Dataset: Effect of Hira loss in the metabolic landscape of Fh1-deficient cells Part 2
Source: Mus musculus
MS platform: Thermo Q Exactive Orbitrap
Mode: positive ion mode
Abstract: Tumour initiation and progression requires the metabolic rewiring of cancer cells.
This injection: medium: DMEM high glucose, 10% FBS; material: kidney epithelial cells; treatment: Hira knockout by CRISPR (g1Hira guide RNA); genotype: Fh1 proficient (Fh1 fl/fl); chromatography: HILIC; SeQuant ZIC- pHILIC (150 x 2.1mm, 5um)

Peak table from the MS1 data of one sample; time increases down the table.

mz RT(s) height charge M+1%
176.092 644 1.3e5 - -
288.225 644 1.3e5 - -
275.258 644 1.2e5 - -
195.088 645 6.3e5 - -
149.023 645 5.1e5 - -
686.097 645 3.3e5 - -
157.074 645 3.0e5 - -
158.081 645 2.2e5 - -
111.075 645 2.0e5 - -
130.086 645 1.7e5 - -
404.037 645 1.4e5 - -
402.040 645 1.3e5 - -
179.128 645 1.3e5 - -
139.018 645 1.2e5 - -
247.227 645 1.2e5 - -
172.133 645 1.2e5 - -
187.096 645 1.1e5 - -
204.134 646 4.1e5 - -
350.121 646 3.2e5 - -
217.107 646 2.7e5 - -
244.165 646 2.4e5 - -
117.066 646 2.0e5 - -
329.148 646 1.9e5 - -
822.308 646 1.7e5 - -
213.122 646 1.6e5 - -
210.170 646 1.5e5 - -
655.153 646 1.3e5 - -
198.185 646 1.2e5 - -
136.062 647 1.2e6 - -
213.094 647 1.2e6 - -
270.148 647 8.9e5 - -
389.177 647 6.2e5 - -
132.102 647 2.7e5 - -
572.270 647 2.0e5 - -
317.137 647 2.0e5 - -
430.185 647 1.9e5 - -
177.054 647 1.8e5 - -
166.086 647 1.5e5 - -
542.164 647 1.4e5 - -
333.063 649 1.0e6 2 30
